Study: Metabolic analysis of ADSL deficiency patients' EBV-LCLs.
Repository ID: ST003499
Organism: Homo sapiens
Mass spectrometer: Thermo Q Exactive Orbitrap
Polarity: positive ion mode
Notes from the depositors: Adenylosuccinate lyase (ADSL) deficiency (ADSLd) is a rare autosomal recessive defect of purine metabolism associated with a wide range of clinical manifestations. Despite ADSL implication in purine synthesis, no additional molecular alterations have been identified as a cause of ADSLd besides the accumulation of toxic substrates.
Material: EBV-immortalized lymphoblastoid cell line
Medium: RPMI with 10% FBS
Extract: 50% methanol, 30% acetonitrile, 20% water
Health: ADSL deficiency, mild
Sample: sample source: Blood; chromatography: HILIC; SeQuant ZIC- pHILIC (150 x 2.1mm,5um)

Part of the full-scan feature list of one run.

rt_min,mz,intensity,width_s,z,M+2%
10.17,212.105,4.2e5,44,-,-
10.17,130.041,3.7e5,16,-,-
10.17,357.180,3.2e5,4,-,-
10.17,810.131,2.8e5,14,-,-
10.17,360.160,2.5e5,12,-,-
10.17,112.039,2.4e5,12,-,-
10.17,91.979,9.8e4,18,-,-
10.19,139.018,8.7e5,11,-,-
10.19,172.074,1.5e5,15,-,-
10.21,340.154,4.5e5,11,-,-
10.21,293.146,4.1e5,11,-,-
10.21,108.081,2.7e5,26,-,-
10.21,192.044,8.5e4,19,-,-
10.24,146.165,2.6e5,39,-,-
10.26,130.035,9.4e5,15,-,-
10.26,116.034,6.8e5,13,-,-
10.26,491.145,3.4e5,13,-,-
10.26,128.082,2.9e5,11,-,-
10.26,193.059,2.9e5,5,-,-
10.26,80.049,2.3e5,16,-,-
10.28,87.055,7.5e5,11,-,-
10.28,147.052,3.4e5,10,-,-
10.28,147.106,2.2e5,11,-,-
10.28,316.131,2.2e5,12,-,-
10.28,681.178,2.2e5,9,-,-
10.28,147.222,2.0e5,15,-,-
10.30,380.146,7.9e5,19,-,-
10.30,423.183,5.0e5,16,-,-
10.30,388.112,3.9e5,10,-,-
10.30,323.094,3.9e5,8,-,-
10.30,513.127,3.8e5,8,-,-
10.30,152.047,2.5e5,19,-,-
10.30,405.210,2.0e5,10,-,-
10.30,88.039,8.7e4,13,-,-
10.32,345.076,4.2e5,13,-,-
10.32,301.112,3.5e5,8,-,-
10.32,157.061,2.7e5,8,-,-
10.32,656.252,2.5e5,13,-,-
10.32,461.139,1.8e5,9,-,-
10.32,134.058,1.8e5,5,-,-
10.32,208.108,1.7e5,23,-,-
10.32,187.999,9.6e4,16,-,-
10.34,147.097,8.1e5,10,-,-
10.34,331.060,2.2e5,10,-,-
10.34,427.154,2.1e5,11,-,-
10.34,141.066,1.7e5,26,-,-
10.34,232.040,1.6e5,10,-,-
10.34,447.160,1.5e5,19,-,-
10.34,380.337,1.4e5,16,-,-
10.34,167.107,1.4e5,16,-,-
10.34,354.285,1.2e5,34,-,-
10.36,499.111,2.5e5,9,-,-
10.36,133.080,1.6e5,11,-,-
10.36,131.118,1.5e5,11,-,-
10.36,340.122,9.0e4,6,-,-
10.38,144.085,2.6e5,44,-,-
10.38,178.059,2.2e5,18,-,-
10.38,174.087,1.8e5,9,-,-
10.38,148.087,1.6e5,18,-,-
10.38,199.007,1.2e5,8,-,-
10.38,365.106,1.2e5,5,-,-
10.38,212.011,1.1e5,33,-,-
10.38,163.054,1.1e5,40,-,-
10.40,217.017,1.8e5,6,-,-
10.40,213.022,1.4e5,10,-,-
10.40,576.193,1.2e5,8,-,-
10.40,134.081,1.0e5,6,-,-
10.40,231.033,1.0e5,6,-,-
10.40,155.107,8.9e4,18,-,-
10.40,191.082,8.3e4,10,-,-
10.42,212.105,4.4e5,38,-,-
10.42,301.143,4.0e5,15,-,-
10.42,149.100,1.1e5,20,-,-
10.42,190.050,1.1e5,5,-,-
10.42,174.113,1.1e5,20,-,-
10.42,206.140,1.0e5,19,-,-
10.42,158.173,9.8e4,10,-,-
10.42,237.170,9.5e4,40,-,-
10.42,253.015,9.4e4,8,-,-
10.42,115.095,9.4e4,15,-,-
10.42,162.076,8.4e4,16,-,-
10.42,197.117,8.3e4,10,-,-
10.42,178.107,7.9e4,14,-,-
10.42,191.093,7.7e4,13,-,-
10.42,780.634,7.6e4,15,-,-
10.45,173.092,2.0e5,24,-,-
10.45,245.150,1.9e5,29,-,-
10.45,114.066,1.7e5,20,-,-
10.45,251.070,1.6e5,18,-,-
10.45,272.150,1.4e5,14,-,-
10.45,204.123,1.2e5,11,-,-
10.45,160.181,1.0e5,9,-,-
10.45,155.081,1.0e5,14,-,-
10.45,251.175,9.8e4,25,-,-
10.45,177.055,9.7e4,10,-,-
10.45,432.068,9.1e4,13,-,-
10.47,418.053,1.6e5,10,-,-
10.47,168.946,1.6e5,9,-,-
10.47,222.170,1.4e5,25,-,-
10.47,234.918,1.3e5,8,-,-
10.47,215.125,1.2e5,15,-,-
10.47,610.183,1.1e5,16,-,-
10.47,526.431,1.1e5,41,-,-
10.47,416.056,1.1e5,9,-,-
10.47,142.123,9.3e4,13,-,-
10.47,153.066,9.2e4,29,-,-
10.47,348.029,9.0e4,18,-,-
10.47,226.107,8.0e4,11,-,-
10.47,286.151,7.8e4,11,-,-
10.49,128.071,8.2e5,13,-,-
10.49,125.090,5.1e5,221,-,-
10.49,666.132,4.9e5,9,-,-
10.49,131.082,2.8e5,15,-,-
10.49,127.087,2.7e5,23,-,-
10.49,111.067,2.3e5,24,-,-
10.49,125.107,2.1e5,15,-,-
10.49,72.044,1.8e5,11,-,-
10.49,106.086,1.7e5,11,-,-
10.49,162.984,1.5e5,10,-,-
10.49,151.033,1.4e5,11,-,-
10.49,244.118,1.3e5,14,-,-
10.49,168.123,1.2e5,24,-,-
10.49,169.097,1.2e5,13,-,-
10.49,198.112,1.2e5,49,-,-
10.49,236.149,1.2e5,10,-,-
10.49,125.084,1.1e5,15,-,-
10.49,290.161,1.1e5,14,-,-
10.49,101.107,1.0e5,21,-,-
10.49,187.144,9.8e4,13,-,-
10.49,74.060,9.7e4,10,-,-
10.49,243.134,9.5e4,8,-,-
10.49,235.154,9.2e4,16,-,-
10.49,144.928,8.9e4,8,-,-
10.49,118.082,8.9e4,6,-,-
10.49,251.164,8.2e4,14,-,-
10.49,109.101,7.8e4,21,-,-
10.49,220.182,7.3e4,14,-,-
10.51,88.076,9.3e5,8,-,-
10.51,145.097,3.0e5,23,-,-
10.51,392.034,2.9e5,9,-,-
10.51,405.199,2.6e5,19,-,-
10.51,176.103,2.0e5,11,-,-
10.51,257.149,2.0e5,18,-,-
10.51,430.071,1.2e5,11,-,-
10.51,273.168,1.1e5,8,-,-
10.51,185.129,1.0e5,16,-,-
10.51,113.071,1.0e5,5,-,-
10.51,186.113,1.0e5,31,-,-
10.51,95.024,9.8e4,18,-,-
10.51,414.016,9.8e4,6,-,-
10.51,328.187,9.3e4,11,-,-
10.51,240.171,8.8e4,28,-,-
10.51,335.158,8.8e4,10,-,-
10.51,183.102,8.6e4,21,-,-
10.51,297.148,8.5e4,15,-,-
10.51,295.166,8.3e4,25,-,-
10.51,112.076,7.5e4,20,-,-
10.53,541.147,2.0e5,6,-,-
10.53,105.068,1.4e5,13,-,-
10.53,185.092,1.3e5,19,-,-
10.53,342.202,1.1e5,15,-,-
10.53,144.102,9.9e4,16,-,-
10.53,231.143,9.5e4,21,-,-
10.53,166.086,9.3e4,14,-,-
10.53,184.097,8.9e4,10,-,-
10.53,109.076,8.8e4,25,-,-
10.53,124.076,8.2e4,13,-,-
10.53,396.019,8.1e4,5,-,-
10.55,426.048,9.1e5,13,1,-
10.55,370.052,7.4e5,13,-,-
10.55,637.135,4.8e5,11,-,-
10.55,212.060,1.7e5,5,-,-
10.55,271.166,1.5e5,49,-,-
10.55,225.123,1.2e5,15,-,-
10.55,229.118,1.0e5,21,-,-
10.55,105.954,9.5e4,18,-,-
10.55,182.081,9.4e4,19,-,-
10.57,172.097,2.2e5,18,-,-
10.57,193.095,2.1e5,11,-,-
10.57,295.096,2.1e5,10,-,-
10.57,408.368,1.5e5,16,-,-
10.57,304.162,1.3e5,9,-,-
10.57,211.108,1.3e5,14,-,-
10.57,140.071,1.2e5,16,-,-
10.57,468.390,1.2e5,43,-,-
10.57,369.005,1.1e5,10,-,-
10.59,220.082,6.7e5,11,-,-
10.59,145.986,3.7e5,53,-,-
10.59,212.081,2.0e5,20,-,-
10.59,252.048,1.9e5,10,-,-
10.59,383.217,1.7e5,44,-,-
10.59,231.134,1.6e5,23,-,-
10.59,677.135,1.4e5,7,-,-
10.59,219.097,1.4e5,8,-,-
10.59,208.128,1.2e5,18,-,-
10.59,154.086,1.2e5,19,-,-
10.59,242.063,1.1e5,9,-,-
10.59,168.066,1.0e5,20,-,-
10.59,232.118,9.6e4,20,-,-
10.61,101.060,6.2e5,13,-,-
10.61,329.174,3.1e5,9,-,-
10.61,521.175,1.9e5,7,-,-
10.61,681.119,1.8e5,9,-,-
10.61,304.300,1.6e5,25,-,-
10.61,170.118,1.4e5,40,-,-
10.61,311.099,1.3e5,10,-,-
10.61,370.005,1.3e5,10,-,-
10.61,333.169,1.3e5,12,-,-
10.61,308.146,1.3e5,19,-,-
10.61,323.145,1.2e5,11,-,-
10.61,138.092,1.1e5,9,-,-
10.61,174.992,1.0e5,10,-,-
10.63,106.050,8.3e5,12,-,-
10.63,541.162,6.5e5,10,1,-
10.63,233.059,5.2e5,12,1,-
10.63,235.913,4.6e5,50,-,-
10.63,194.118,4.1e5,41,-,-
10.63,191.111,2.9e5,72,-,-
10.63,382.201,2.6e5,17,-,-
10.63,306.076,2.1e5,15,-,-
10.63,389.178,1.7e5,7,-,-
10.63,212.011,1.5e5,16,-,-
10.66,352.055,7.7e5,19,1,-
10.66,346.047,5.6e5,10,-,-
10.66,235.634,4.3e5,9,-,-
10.66,637.158,4.0e5,10,-,-
10.66,659.139,2.6e5,12,1,-
10.66,245.059,2.4e5,14,-,-
10.66,316.162,2.1e5,18,-,-
10.66,162.022,2.0e5,10,-,-
10.66,77.022,1.9e5,11,-,-
10.66,175.108,1.9e5,13,-,-
10.66,317.155,1.5e5,11,-,-
10.66,148.072,1.5e5,14,-,-
10.66,205.109,1.5e5,24,-,-
10.66,246.134,1.5e5,7,-,-
10.66,233.113,1.3e5,10,-,-
10.66,361.172,1.2e5,10,-,-
10.66,214.107,7.7e4,38,-,-
10.68,423.183,4.4e5,19,-,-
10.68,615.175,4.2e5,10,1,-
10.68,252.108,3.7e5,12,-,-
10.68,400.244,3.0e5,439,-,-
10.68,148.040,2.7e5,10,-,-
10.68,117.066,2.4e5,29,-,-
10.68,365.105,1.7e5,13,-,-
10.68,107.070,1.3e5,38,-,-
10.70,148.110,4.4e5,11,-,-
10.70,148.052,4.4e5,6,-,-
10.70,374.037,3.0e5,31,-,-
10.70,176.092,2.2e5,29,-,-
10.70,308.034,1.8e5,10,-,-
10.70,168.069,1.5e5,21,-,-
10.70,308.239,1.2e5,10,-,-
10.72,189.087,4.5e5,11,-,-
10.72,98.984,3.8e5,7,-,-
10.72,428.037,3.3e5,11,-,-
10.72,332.999,2.2e5,28,-,-
10.72,120.066,2.1e5,41,-,-
10.72,212.012,1.9e5,21,-,-
10.72,212.180,1.8e5,26,-,-
10.72,180.102,1.4e5,24,-,-
10.74,686.098,4.9e5,14,1,-
10.74,212.081,3.6e5,10,-,-
10.74,329.149,3.4e5,9,-,-
10.74,212.064,3.0e5,21,-,-
10.74,339.078,2.5e5,10,-,-
10.74,131.047,2.2e5,9,-,-
10.74,256.175,1.6e5,6,-,-
10.74,227.034,1.5e5,14,-,-
10.74,149.117,1.5e5,25,-,-
10.76,149.058,8.2e5,7,-,-
10.76,542.069,5.1e5,14,1,-
10.76,131.034,4.8e5,10,-,-
10.76,99.055,4.2e5,51,-,-
10.76,170.042,3.5e5,9,-,-
10.76,258.110,3.0e5,15,-,-
10.76,130.066,2.1e5,4,-,-
10.76,73.790,1.8e5,13,-,-
10.76,125.107,1.6e5,21,-,-
10.76,85.028,7.7e4,9,-,-
10.78,190.071,6.8e5,13,-,-
10.78,213.094,5.9e5,35,-,-
10.78,361.059,4.5e5,11,-,-
10.78,175.071,4.2e5,8,-,-
10.78,172.060,3.6e5,12,-,-
10.78,148.036,2.4e5,9,-,-
10.78,145.134,2.2e5,40,-,-
10.78,188.092,2.1e5,25,-,-
10.78,202.107,2.1e5,15,-,-
10.78,148.087,2.0e5,21,-,-
10.78,213.124,1.8e5,5,-,-
10.78,106.086,1.6e5,29,-,-
10.78,218.102,1.5e5,24,-,-
10.78,317.095,1.4e5,9,-,-
10.78,73.789,1.3e5,10,-,-
10.78,268.061,1.3e5,12,-,-
10.78,130.061,1.3e5,10,-,-
10.78,203.103,1.3e5,11,-,-
10.78,183.102,1.0e5,16,-,-
10.78,107.060,9.4e4,7,-,-
10.78,226.038,8.5e4,7,-,-
10.80,252.144,6.3e5,113,-,-
10.80,200.165,3.6e5,10,-,-
10.80,438.379,2.5e5,23,-,-
10.80,247.094,2.1e5,25,-,-
10.80,276.196,1.9e5,16,-,-
10.80,170.081,1.8e5,18,-,-
10.80,130.065,1.8e5,13,-,-
10.80,193.134,1.5e5,21,-,-
10.80,236.081,1.4e5,33,-,-
10.80,227.139,1.1e5,25,-,-
10.82,244.166,3.6e5,19,-,-
10.82,473.120,3.2e5,10,-,-
10.82,130.159,1.9e5,19,-,-
10.82,233.077,1.3e5,8,-,-
10.82,182.081,1.2e5,11,-,-
10.82,219.134,9.2e4,11,-,-
10.82,342.202,8.6e4,13,-,-
10.84,227.114,4.9e5,11,-,-
10.84,272.172,3.7e5,14,-,-
10.84,383.041,2.1e5,6,-,-
10.84,112.051,1.5e5,23,-,-
10.84,401.195,1.4e5,16,-,-
10.84,162.984,1.3e5,15,-,-
10.84,100.039,1.2e5,20,-,-
10.84,174.113,1.1e5,16,-,-
10.84,320.243,1.1e5,28,-,-
10.84,109.076,1.1e5,16,-,-
10.84,130.123,1.1e5,26,-,-
10.84,155.081,1.1e5,6,-,-
10.86,261.121,4.3e5,16,-,-
10.86,238.045,3.3e5,10,-,-
10.86,214.006,3.1e5,9,-,-
10.86,253.999,1.5e5,6,-,-
10.86,449.133,1.3e5,8,-,-
10.86,174.087,1.2e5,14,-,-
10.86,447.160,1.2e5,8,-,-
10.86,200.128,1.0e5,14,-,-
10.86,236.113,1.0e5,40,-,-
10.86,161.092,9.9e4,45,-,-
10.86,254.139,8.0e4,30,-,-
10.86,209.069,7.5e4,9,-,-
10.88,212.082,2.1e5,14,-,-
10.88,228.123,1.4e5,6,-,-
10.88,339.621,1.4e5,11,-,-
10.88,234.065,1.4e5,13,-,-
10.88,166.086,1.2e5,14,-,-
10.88,156.102,1.1e5,14,-,-
10.88,226.069,1.0e5,9,-,-
10.88,399.145,9.9e4,30,-,-
10.88,74.060,9.4e4,15,-,-
10.88,260.027,9.3e4,9,-,-
10.88,198.185,8.9e4,9,-,-
10.88,242.158,8.3e4,15,-,-
10.88,251.175,8.1e4,13,-,-
10.88,172.133,7.9e4,18,-,-
10.91,236.073,8.2e5,20,-,-
10.91,193.095,2.2e5,13,-,-
10.91,186.113,1.3e5,16,-,-
10.91,298.097,1.2e5,28,-,-
10.91,111.044,1.1e5,43,-,-
10.91,263.087,1.1e5,5,-,-
10.91,188.128,9.7e4,14,-,-
10.91,123.092,9.3e4,21,-,-
10.91,195.032,8.6e4,8,-,-
10.91,576.193,8.3e4,6,-,-
10.91,335.158,8.2e4,8,-,-
10.91,228.084,7.9e4,10,-,-
10.91,173.081,7.7e4,15,-,-
10.93,128.954,8.2e5,10,-,-
10.93,122.081,6.7e5,46,-,-
10.93,275.104,5.9e5,23,-,-
10.93,139.050,1.5e5,19,-,-
10.93,152.071,1.3e5,29,-,-
10.93,103.087,1.2e5,19,-,-
10.93,110.060,1.2e5,13,-,-
10.93,156.138,1.2e5,19,-,-
10.93,168.946,1.1e5,8,-,-
10.93,87.092,1.1e5,15,-,-
10.93,496.421,1.0e5,39,-,-
10.93,250.988,1.0e5,10,-,-
10.93,206.102,9.5e4,13,-,-
10.93,234.918,9.3e4,6,-,-
10.93,364.342,9.1e4,19,-,-
10.93,309.204,8.4e4,9,-,-
10.93,235.075,8.3e4,14,-,-
10.93,275.258,8.0e4,10,-,-
10.95,405.199,2.8e5,18,-,-
10.95,244.118,1.4e5,20,-,-
10.95,247.129,1.3e5,36,-,-
10.95,270.181,1.2e5,13,-,-
10.95,199.108,1.1e5,16,-,-
10.95,157.029,1.0e5,13,-,-
10.95,134.081,1.0e5,14,-,-
10.95,101.107,9.1e4,11,-,-
10.95,168.066,9.0e4,20,-,-
10.95,360.048,9.0e4,10,-,-
10.95,232.040,8.8e4,18,-,-
10.95,105.954,8.3e4,19,-,-
